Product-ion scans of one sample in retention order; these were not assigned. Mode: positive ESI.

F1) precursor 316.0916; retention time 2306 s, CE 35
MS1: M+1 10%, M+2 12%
105.945[4]
151.188[7]
169.109[5]
203.847[7]
207.120[5]
216.135[6]
217.184[8]
234.925[5]
251.171[3]
255.093[9]
259.164[7]
260.856[54]
264.849[15]
270.203[8]
273.114[18]
275.162[21]
279.077[6]
280.298[28]
286.051[6]
286.938[7]
288.088[16]
290.174[5]
295.753[14]
297.292[33]
298.289[100]
301.314[13]
306.768[17]
308.375[28]

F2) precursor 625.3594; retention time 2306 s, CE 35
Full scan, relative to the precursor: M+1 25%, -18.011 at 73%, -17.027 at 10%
194.979[3]
381.230[13]
395.234[14]
413.251[58]
414.265[5]
415.260[11]
448.185[2]
450.191[3]
589.579[3]
593.192[16]
606.690[13]
607.337[100]
608.389[20]
609.654[2]

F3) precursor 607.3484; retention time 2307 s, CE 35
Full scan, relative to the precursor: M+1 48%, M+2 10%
195.180[4]
267.277[8]
269.084[5]
275.214[3]
285.220[4]
303.177[5]
321.135[6]
339.179[11]
363.177[7]
365.280[2]
377.129[5]
395.163[100]
396.329[11]
445.227[2]
463.448[10]
487.391[3]
511.464[2]
515.231[2]
529.277[6]
533.082[4]
547.336[17]
548.298[4]
553.337[5]
571.379[12]
575.281[2]
589.202[21]

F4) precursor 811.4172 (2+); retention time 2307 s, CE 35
439.213[4]
666.046[18]
667.053[6]
671.377[4]
680.081[68]
680.886[13]
722.648[24]
723.541[6]
727.765[12]
728.542[4]
736.343[100]
737.054[84]
737.990[5]
766.363[4]
788.101[27]
789.100[8]
792.699[10]
793.709[13]
801.328[5]
802.188[10]
994.436[4]
1065.419[12]
1066.575[9]
1164.550[26]
1165.571[16]
1166.649[5]
1221.511[12]
1222.598[8]

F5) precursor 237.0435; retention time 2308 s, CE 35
86.105[100]
87.105[60]
88.101[2]
151.192[2]
166.167[18]

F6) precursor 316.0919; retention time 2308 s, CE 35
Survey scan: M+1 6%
105.980[12]
133.098[9]
135.090[6]
145.011[6]
166.989[6]
175.945[18]
180.189[6]
196.217[12]
232.036[11]
261.005[100]
262.137[12]
263.200[8]
270.112[17]
271.871[8]
273.154[57]
275.070[15]
278.957[45]
280.286[59]
287.169[10]
288.049[7]
288.934[12]
289.962[8]
295.931[18]
297.331[92]
298.266[91]
299.226[7]
308.179[6]
314.239[11]

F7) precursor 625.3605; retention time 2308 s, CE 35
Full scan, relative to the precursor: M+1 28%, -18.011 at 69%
195.099[4]
368.897[3]
381.189[14]
395.258[15]
396.199[5]
413.242[53]
414.180[5]
415.296[15]
448.060[7]
450.236[4]
579.039[3]
589.534[3]
593.157[16]
607.266[100]
608.293[21]

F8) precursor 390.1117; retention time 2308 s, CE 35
137.184[11]
164.023[31]
165.181[17]
184.212[13]
208.844[8]
228.203[12]
249.767[11]
263.198[8]
266.072[9]
307.905[100]
318.320[19]
333.897[19]
334.786[12]
343.352[20]
344.257[18]
345.353[20]
352.057[11]
354.269[21]
362.198[20]
363.837[13]
368.943[21]
369.843[13]
371.395[28]
372.256[57]
374.324[23]
375.071[27]
376.101[23]
380.831[16]

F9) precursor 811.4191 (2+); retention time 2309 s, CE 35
308.190[2]
421.190[2]
626.330[2]
665.842[5]
666.588[10]
679.823[27]
680.480[29]
681.463[3]
722.658[13]
723.494[2]
727.853[3]
736.556[100]
737.495[23]
788.024[16]
789.070[7]
792.699[3]
793.552[8]
801.706[7]
994.353[4]
1065.451[6]
1066.634[4]
1164.513[17]
1165.551[9]
1166.562[3]
1221.560[8]
1222.505[4]

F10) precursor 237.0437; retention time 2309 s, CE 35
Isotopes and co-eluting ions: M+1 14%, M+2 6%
86.106[100]
87.080[56]
166.117[18]
167.192[2]

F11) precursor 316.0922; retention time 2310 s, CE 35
132.162[9]
133.028[17]
149.117[10]
151.002[8]
187.193[6]
213.095[7]
217.269[7]
218.036[8]
238.296[8]
242.249[20]
245.894[6]
249.166[6]
260.984[90]
265.099[9]
269.325[45]
271.172[17]
273.220[30]
274.815[22]
278.899[9]
279.956[35]
283.088[8]
287.278[6]
287.969[40]
290.134[9]
290.937[7]
297.221[79]
298.208[100]
300.107[19]

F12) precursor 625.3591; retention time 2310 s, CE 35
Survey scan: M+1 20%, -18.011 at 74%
195.078[3]
381.203[13]
382.420[2]
383.881[2]
388.952[3]
395.267[15]
396.279[2]
413.213[49]
414.408[7]
415.328[7]
436.135[2]
448.075[5]
450.337[4]
535.184[2]
589.457[3]
593.365[11]
607.249[100]
608.313[17]

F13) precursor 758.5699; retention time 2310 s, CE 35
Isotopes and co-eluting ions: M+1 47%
281.080[4]
341.148[9]
426.864[11]
429.107[15]
441.894[27]
442.799[4]
443.965[36]
446.101[3]
458.394[4]
496.373[11]
497.548[3]
501.119[5]
502.350[16]
503.294[6]
516.035[23]
517.056[35]
518.017[100]
559.652[6]
589.044[4]
612.891[3]
627.639[5]
641.962[6]
666.108[3]
691.917[4]
711.935[5]
719.977[5]
740.236[37]
751.327[4]

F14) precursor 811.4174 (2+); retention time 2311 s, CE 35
308.158[3]
538.302[3]
555.219[3]
666.002[13]
667.116[3]
680.073[43]
680.980[8]
722.655[13]
723.539[3]
727.743[2]
728.557[3]
736.567[100]
737.519[20]
788.043[16]
789.098[6]
793.243[6]
794.095[4]
801.683[7]
994.434[3]
1065.433[7]
1066.498[4]
1164.531[15]
1165.511[10]
1166.567[5]
1221.490[7]
1222.512[5]

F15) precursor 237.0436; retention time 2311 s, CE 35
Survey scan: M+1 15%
86.099[100]
166.046[17]
167.120[3]

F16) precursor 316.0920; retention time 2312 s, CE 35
132.898[7]
143.958[10]
156.169[6]
160.970[5]
219.938[4]
229.182[5]
235.973[4]
247.917[6]
249.055[8]
250.212[11]
255.252[8]
255.944[7]
261.004[69]
268.252[9]
269.273[49]
271.305[10]
272.915[26]
274.105[6]
274.996[9]
279.100[14]
280.140[23]
286.223[8]
286.922[5]
288.068[12]
292.960[6]
294.295[12]
298.315[100]
306.333[15]

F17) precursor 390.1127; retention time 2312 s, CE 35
132.149[17]
164.079[12]
265.294[11]
266.138[13]
270.952[15]
282.194[9]
298.738[11]
308.056[84]
313.382[10]
319.170[20]
322.070[14]
324.233[11]
326.292[9]
330.310[15]
331.879[16]
333.688[14]
337.080[9]
343.424[20]
348.100[10]
348.985[11]
354.422[39]
357.318[11]
358.762[59]
361.871[11]
363.838[9]
371.378[30]
372.328[100]
374.803[18]

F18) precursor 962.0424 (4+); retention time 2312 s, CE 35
360.116[6]
473.090[9]
572.151[10]
735.189[5]
746.049[5]
817.375[10]
846.088[17]
879.366[40]
916.989[28]
1003.756[30]
1037.336[15]
1085.701[6]
1091.708[100]
1093.247[4]
1096.234[18]
1097.082[4]
1118.338[9]
1119.039[7]
1124.763[66]
1125.677[7]
1162.448[17]
1186.638[5]
1208.914[8]
1268.691[6]
1308.523[7]
1318.281[3]
1374.690[8]
1395.284[4]

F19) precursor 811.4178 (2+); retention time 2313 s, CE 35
308.221[2]
666.028[13]
666.924[3]
680.055[44]
680.970[13]
722.397[5]
723.004[8]
727.719[6]
728.475[2]
736.565[100]
737.493[16]
788.122[19]
789.186[3]
792.481[2]
793.284[6]
794.049[4]
801.392[3]
802.186[6]
994.307[3]
995.468[2]
1065.473[7]
1066.505[3]
1164.507[15]
1165.536[12]
1166.465[2]
1221.573[6]
1222.501[4]

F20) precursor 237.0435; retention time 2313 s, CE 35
86.093[100]
87.090[60]
166.112[19]
167.142[2]

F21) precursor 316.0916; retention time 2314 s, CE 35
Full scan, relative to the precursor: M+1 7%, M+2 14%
150.919[7]
160.962[9]
165.046[7]
176.984[10]
193.089[8]
208.861[9]
216.907[6]
237.857[21]
249.136[6]
250.178[33]
256.139[16]
259.277[12]
260.990[100]
262.251[16]
269.224[64]
270.147[6]
271.276[6]
272.740[36]
273.344[18]
274.191[25]
275.037[12]
279.067[15]
280.274[25]
283.329[17]
288.065[36]
294.114[14]
299.265[7]
301.348[8]

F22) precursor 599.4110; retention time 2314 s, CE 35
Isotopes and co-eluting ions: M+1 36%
203.210[3]
207.086[4]
209.170[4]
221.211[12]
225.209[2]
233.286[3]
235.122[3]
237.185[5]
259.167[3]
261.102[3]
281.140[7]
286.147[3]
299.337[4]
311.254[2]
355.182[3]
359.428[3]
364.314[3]
365.291[3]
377.345[6]
391.398[3]
401.290[3]
415.167[4]
441.358[7]
489.253[6]
493.392[5]
507.266[100]
563.449[7]
581.437[31]

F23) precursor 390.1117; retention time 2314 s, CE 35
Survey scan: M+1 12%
132.111[19]
138.123[7]
233.164[7]
246.972[4]
249.823[10]
265.074[9]
266.153[4]
298.009[7]
302.789[5]
308.123[75]
319.347[18]
320.163[7]
321.724[10]
326.389[20]
330.664[7]
336.368[6]
342.305[5]
343.060[10]
344.345[16]
346.178[8]
349.105[28]
351.955[6]
353.985[24]
358.884[54]
369.138[8]
371.280[10]
372.294[100]
374.939[9]

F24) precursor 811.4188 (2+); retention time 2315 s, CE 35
308.183[3]
439.090[2]
665.906[8]
666.640[5]
680.090[54]
681.129[9]
722.362[5]
723.083[7]
727.595[5]
728.332[2]
736.570[100]
737.496[19]
788.072[22]
789.074[3]
792.640[3]
793.277[6]
794.143[4]
801.769[8]
994.482[5]
1065.479[7]
1066.508[4]
1164.534[16]
1165.504[10]
1166.585[4]
1221.550[8]
1222.529[7]
1223.598[2]

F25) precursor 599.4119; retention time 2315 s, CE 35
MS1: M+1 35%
195.222[2]
203.209[2]
209.211[4]
221.204[13]
233.190[4]
235.177[3]
259.167[2]
281.266[6]
285.143[3]
287.188[2]
299.316[4]
317.285[2]
325.164[2]
359.193[3]
364.343[4]
365.303[4]
373.406[3]
377.228[4]
391.435[4]
401.390[3]
415.272[3]
423.384[3]
441.397[6]
489.450[3]
493.388[4]
507.403[100]
563.375[5]
581.339[31]

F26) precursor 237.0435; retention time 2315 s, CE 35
86.084[100]
87.104[58]
166.083[16]

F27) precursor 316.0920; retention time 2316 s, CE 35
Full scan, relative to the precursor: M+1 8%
157.081[12]
185.215[12]
200.157[12]
202.989[15]
211.167[5]
229.943[6]
232.272[6]
233.045[9]
242.181[7]
250.200[14]
251.249[6]
255.144[15]
259.153[9]
260.962[100]
262.176[7]
269.120[26]
272.001[8]
273.196[22]
275.085[17]
277.175[5]
278.924[39]
280.333[45]
287.077[29]
294.092[21]
300.272[21]
301.195[21]
306.024[7]
307.149[13]

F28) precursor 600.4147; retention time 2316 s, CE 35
207.190[4]
209.218[5]
221.127[17]
223.197[3]
233.115[6]
237.286[3]
247.220[3]
261.281[3]
273.252[3]
281.191[7]
287.327[3]
299.306[5]
359.421[4]
364.270[5]
365.265[4]
377.259[5]
391.359[7]
401.409[3]
415.260[6]
441.361[6]
489.330[4]
493.434[4]
507.308[100]
508.354[37]
563.407[8]
564.502[4]
581.352[50]
582.402[21]

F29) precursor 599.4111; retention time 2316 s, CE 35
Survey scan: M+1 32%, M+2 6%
203.199[2]
207.202[3]
209.201[3]
221.207[13]
223.265[2]
233.264[5]
237.182[4]
246.948[3]
251.294[2]
261.261[2]
263.197[3]
273.294[2]
281.248[7]
285.220[2]
299.280[3]
321.360[2]
359.212[3]
364.291[3]
365.320[3]
377.251[4]
391.344[3]
415.310[4]
441.240[6]
489.338[4]
493.313[5]
507.319[100]
563.423[5]
581.350[29]

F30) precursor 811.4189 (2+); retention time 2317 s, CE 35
308.269[2]
456.238[2]
665.794[7]
666.499[7]
680.095[54]
681.029[10]
722.331[7]
723.065[7]
727.542[3]
728.417[2]
736.574[100]
737.512[18]
788.075[17]
788.983[4]
792.744[3]
793.401[5]
794.071[5]
801.384[3]
802.075[5]
994.437[4]
995.507[3]
1065.514[8]
1066.515[4]
1164.532[16]
1165.546[10]
1166.523[4]
1221.655[8]
1222.565[3]

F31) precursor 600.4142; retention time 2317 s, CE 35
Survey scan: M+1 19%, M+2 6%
197.187[3]
207.174[4]
209.241[5]
221.193[16]
223.208[3]
233.179[4]
247.151[4]
261.308[3]
273.251[3]
275.222[3]
281.335[6]
299.349[4]
359.330[4]
364.313[3]
365.278[5]
373.404[5]
377.237[7]
391.320[4]
415.413[4]
441.237[7]
489.271[4]
493.244[4]
507.333[100]
508.328[29]
563.428[7]
564.391[3]
581.317[38]
582.348[19]

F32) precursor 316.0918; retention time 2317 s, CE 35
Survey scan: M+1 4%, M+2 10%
95.072[10]
159.879[17]
167.162[10]
177.122[13]
187.993[10]
193.116[15]
229.127[13]
237.122[10]
253.215[11]
256.209[30]
261.002[100]
264.937[9]
272.198[10]
273.230[69]
275.313[10]
278.173[8]
279.210[38]
280.285[71]
283.240[10]
287.033[25]
290.033[19]
292.759[35]
295.011[16]
297.319[68]
299.215[17]
300.131[22]
301.257[29]
308.356[14]

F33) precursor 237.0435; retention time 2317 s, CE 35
86.108[100]
87.093[59]
166.038[17]

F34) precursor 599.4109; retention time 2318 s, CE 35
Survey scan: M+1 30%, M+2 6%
207.232[5]
209.211[3]
221.187[15]
223.263[2]
233.170[4]
235.266[2]
237.167[3]
251.269[2]
259.241[2]
281.184[6]
286.172[2]
289.288[2]
299.191[4]
355.324[2]
359.340[2]
364.304[5]
373.293[3]
377.293[5]
391.298[5]
415.383[3]
441.257[7]
489.448[5]
493.341[4]
507.402[100]
563.488[4]
581.390[29]

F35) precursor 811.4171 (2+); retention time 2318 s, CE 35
308.276[2]
456.186[2]
666.086[12]
666.975[3]
679.823[28]
680.580[25]
722.645[13]
723.608[3]
727.980[7]
736.542[100]
737.490[21]
788.174[23]
789.201[4]
792.680[3]
793.659[9]
801.737[7]
994.489[4]
1065.504[7]
1066.572[4]
1164.471[14]
1165.538[11]
1166.573[3]
1221.640[6]
1222.590[4]

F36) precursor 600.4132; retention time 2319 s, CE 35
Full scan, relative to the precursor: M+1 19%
207.051[5]
209.259[5]
221.183[14]
223.262[3]
225.163[3]
233.153[4]
237.237[3]
247.301[3]
259.206[3]
281.222[6]
299.158[5]
359.228[5]
364.257[5]
365.287[5]
373.339[3]
377.315[6]
391.304[4]
401.298[3]
415.317[4]
441.279[8]
489.428[3]
493.328[3]
507.307[100]
508.334[30]
563.399[8]
564.441[4]
581.404[42]
582.444[20]

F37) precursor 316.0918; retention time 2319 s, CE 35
152.064[9]
180.946[10]
195.078[10]
198.241[14]
242.306[10]
249.127[18]
258.013[10]
259.174[11]
261.081[76]
262.104[10]
269.992[11]
271.747[8]
273.024[50]
273.840[21]
274.893[17]
279.110[10]
280.103[41]
283.179[12]
284.898[17]
288.275[25]
293.256[20]
295.120[12]
297.345[62]
298.257[100]
301.132[18]
307.037[65]
313.059[23]
314.155[12]

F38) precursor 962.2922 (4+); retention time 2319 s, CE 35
360.089[9]
473.114[16]
572.104[14]
745.846[4]
817.419[11]
834.318[5]
836.122[6]
846.281[15]
879.322[52]
880.044[8]
917.054[32]
1003.763[20]
1004.479[5]
1037.521[26]
1085.727[9]
1091.910[100]
1093.325[6]
1096.218[10]
1118.626[12]
1124.833[68]
1125.704[13]
1127.296[4]
1162.606[20]
1186.384[7]
1209.257[13]
1210.337[3]
1268.875[6]
1308.343[7]

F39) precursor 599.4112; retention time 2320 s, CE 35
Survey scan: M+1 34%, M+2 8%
195.210[2]
203.245[3]
207.249[3]
221.182[15]
237.125[2]
259.154[3]
263.295[2]
273.259[3]
281.201[6]
285.274[3]
286.309[2]
287.122[3]
291.276[2]
299.323[4]
311.245[2]
359.324[3]
364.225[4]
365.285[3]
377.287[4]
391.268[4]
401.270[3]
415.224[4]
441.307[5]
489.348[7]
493.385[3]
507.395[100]
563.487[5]
581.362[28]

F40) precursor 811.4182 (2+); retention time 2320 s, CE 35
308.294[4]
439.140[4]
456.194[3]
538.400[3]
666.046[21]
666.922[4]
680.061[82]
681.007[14]
722.673[20]
723.619[4]
727.794[8]
736.341[100]
737.062[85]
737.905[6]
788.126[29]
789.055[8]
792.759[5]
793.612[14]
801.613[9]
994.441[8]
1065.448[12]
1066.531[7]
1164.487[27]
1165.574[16]
1166.660[3]
1221.554[10]
1222.571[7]
1223.429[3]

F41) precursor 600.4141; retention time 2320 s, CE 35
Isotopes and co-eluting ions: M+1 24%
197.239[3]
203.245[4]
207.224[5]
209.240[4]
221.143[15]
222.227[2]
225.157[2]
233.260[5]
237.177[4]
261.294[3]
299.295[5]
359.274[4]
364.320[6]
365.360[6]
377.312[7]
391.258[5]
401.373[3]
415.331[4]
441.309[6]
489.378[5]
493.335[4]
507.348[100]
508.395[30]
525.311[3]
563.350[7]
564.373[3]
581.415[47]
582.397[20]

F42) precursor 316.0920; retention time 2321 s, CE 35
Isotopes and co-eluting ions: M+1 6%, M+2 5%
93.016[14]
151.052[18]
207.906[14]
213.136[18]
223.243[14]
241.131[12]
250.224[64]
256.099[21]
257.106[15]
258.213[45]
260.294[38]
261.086[63]
269.275[23]
273.047[100]
274.223[20]
275.014[44]
278.714[34]
283.141[12]
286.694[53]
288.242[52]
289.268[12]
289.998[12]
291.041[19]
294.251[12]
295.078[15]
301.200[50]
307.708[17]
312.961[12]

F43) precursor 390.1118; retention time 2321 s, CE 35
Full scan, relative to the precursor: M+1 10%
132.100[17]
137.137[5]
164.052[14]
165.104[10]
184.208[4]
265.159[6]
302.121[7]
307.992[36]
321.965[4]
334.120[7]
334.913[6]
344.213[14]
346.284[12]
347.416[5]
348.909[9]
352.127[5]
354.256[15]
359.019[10]
360.303[5]
361.339[4]
362.232[4]
368.340[6]
371.321[17]
372.315[100]
373.085[6]
375.156[8]
375.926[5]
380.779[13]

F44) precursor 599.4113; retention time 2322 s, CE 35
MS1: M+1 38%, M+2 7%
197.229[2]
207.194[4]
209.114[3]
221.209[12]
223.229[3]
233.292[4]
235.156[3]
237.111[2]
247.125[3]
259.220[3]
263.177[2]
281.285[5]
299.322[2]
355.399[3]
364.393[3]
373.281[3]
377.204[4]
391.292[4]
401.279[3]
415.357[5]
441.234[7]
489.339[4]
493.389[3]
507.318[100]
563.437[8]
581.418[24]

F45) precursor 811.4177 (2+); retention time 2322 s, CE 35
308.142[3]
538.231[2]
666.019[14]
679.817[27]
680.490[25]
722.643[13]
728.166[2]
736.584[100]
737.577[14]
788.139[18]
789.058[4]
792.934[5]
793.719[5]
801.742[6]
994.344[4]
1065.483[7]
1066.532[5]
1164.541[15]
1165.558[11]
1166.628[2]
1221.597[7]
1222.519[4]

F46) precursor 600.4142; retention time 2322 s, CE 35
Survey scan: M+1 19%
207.136[4]
209.143[5]
221.088[14]
222.206[3]
225.246[3]
233.204[5]
235.219[3]
237.176[5]
281.289[8]
287.273[4]
299.226[5]
359.085[5]
364.347[4]
365.376[4]
373.368[3]
377.246[6]
391.320[6]
401.300[3]
415.404[5]
441.238[9]
489.397[4]
493.348[7]
507.328[100]
508.322[36]
563.332[9]
564.337[3]
581.353[44]
582.442[16]

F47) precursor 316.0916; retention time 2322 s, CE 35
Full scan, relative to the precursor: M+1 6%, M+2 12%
173.989[17]
212.192[16]
212.820[9]
218.053[17]
225.942[7]
238.925[9]
246.013[7]
250.263[22]
252.178[19]
255.158[13]
258.053[10]
259.124[10]
261.020[100]
262.109[28]
271.228[13]
273.042[49]
273.982[10]
274.931[20]
278.944[25]
280.353[56]
281.184[9]
288.318[10]
289.199[14]
297.260[80]
300.742[11]
302.289[15]
304.124[14]
308.182[23]

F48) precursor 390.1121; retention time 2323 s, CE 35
132.138[17]
164.136[17]
184.132[8]
264.984[5]
297.330[6]
298.327[5]
305.210[5]
308.026[49]
319.331[7]
321.971[15]
326.220[8]
328.091[8]
334.008[10]
335.017[5]
344.376[29]
346.063[7]
347.066[8]
348.773[11]
354.401[25]
358.364[7]
362.428[8]
364.324[9]
367.712[30]
371.347[25]
372.281[100]
374.949[11]
376.013[9]
381.663[7]

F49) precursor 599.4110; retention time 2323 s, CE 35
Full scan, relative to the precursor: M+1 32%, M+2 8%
207.131[4]
209.050[5]
221.146[13]
223.275[3]
233.231[3]
235.181[2]
236.967[4]
247.232[3]
259.100[3]
281.229[6]
289.145[2]
299.181[5]
311.225[2]
364.194[4]
373.233[3]
377.328[4]
391.336[3]
401.172[3]
415.305[3]
423.378[2]
441.285[7]
489.449[5]
493.298[3]
507.305[100]
563.419[7]
581.369[28]

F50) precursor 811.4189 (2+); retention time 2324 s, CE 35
308.134[3]
456.185[2]
666.057[14]
666.894[2]
679.844[29]
680.526[25]
681.437[3]
722.578[12]
723.427[3]
727.694[6]
728.517[3]
736.571[100]
737.483[19]
788.177[16]
789.040[4]
792.773[5]
793.626[8]
801.703[6]
994.528[3]
995.603[2]
1065.520[7]
1066.605[4]
1164.520[16]
1165.574[13]
1166.619[3]
1221.552[7]
1222.615[5]
1223.679[2]

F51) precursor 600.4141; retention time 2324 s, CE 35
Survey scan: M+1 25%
207.109[4]
209.173[7]
221.164[15]
223.246[3]
233.270[6]
237.139[4]
247.199[4]
259.248[3]
271.249[3]
281.165[8]
299.293[4]
359.291[4]
364.356[5]
365.371[4]
373.190[3]
377.382[8]
391.275[5]
415.382[4]
417.268[3]
441.301[7]
489.443[5]
493.327[5]
507.310[100]
508.463[38]
563.304[8]
564.449[3]
581.388[49]
582.375[19]

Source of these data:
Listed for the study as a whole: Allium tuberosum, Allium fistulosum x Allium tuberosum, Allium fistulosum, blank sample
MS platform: LTQ-FT (Thermo Fisher Scientific)
Sample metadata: cultivar: Nakamidori; tissue: leaf; organism: Allium fistulosum x Allium tuberosum
Study: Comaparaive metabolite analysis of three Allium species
